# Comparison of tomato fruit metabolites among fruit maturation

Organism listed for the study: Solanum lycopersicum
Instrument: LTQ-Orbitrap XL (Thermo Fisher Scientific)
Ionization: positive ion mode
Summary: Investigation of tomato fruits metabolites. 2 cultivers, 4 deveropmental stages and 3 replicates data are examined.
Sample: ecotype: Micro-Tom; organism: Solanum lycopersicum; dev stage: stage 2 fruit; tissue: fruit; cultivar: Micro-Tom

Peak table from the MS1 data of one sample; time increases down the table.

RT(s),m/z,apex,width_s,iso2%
1497,1094.256,4.4e4,9,-
1498,607.320,3.5e5,17,-
1498,954.216,2.4e5,10,-
1498,898.263,1.8e5,12,-
1498,1091.678,1.2e5,9,-
1498,1096.552,1.2e5,8,-
1498,1271.869,1.0e5,12,-
1498,1196.606,9.9e4,13,-
1498,1174.651,9.5e4,9,-
1498,1390.590,9.2e4,7,-
1498,1276.127,9.0e4,7,-
1498,1090.819,8.9e4,8,-
1498,1272.204,8.8e4,14,-
1498,1271.953,8.6e4,12,-
1498,1178.271,6.8e4,14,-
1498,1387.585,6.8e4,10,-
1498,899.464,6.6e4,5,-
1498,1271.701,6.1e4,10,-
1498,954.591,6.0e4,9,-
1498,1392.227,5.5e4,9,-
1498,1277.796,5.3e4,8,-
1498,198.955,4.8e4,36,-
1498,1178.344,4.4e4,8,-
1498,1392.048,4.2e4,10,-
1498,1389.044,4.1e4,7,-
1498,1390.774,4.0e4,9,-
1498,577.409,3.9e4,6,-
1499,1017.763,2.6e5,14,-
1499,1273.373,1.0e5,12,-
1499,1174.573,8.8e4,13,-
1499,781.261,8.0e4,13,-
1499,897.909,7.6e4,9,-
1499,1274.791,7.1e4,12,-
1499,1390.860,7.0e4,8,-
1501,1276.379,6.8e4,10,-
1501,898.381,5.4e4,14,-
1501,848.248,3.9e4,10,-
1502,1062.548,7.0e4,15,-
1503,573.742,1.7e5,12,-
1503,555.311,1.1e5,10,-
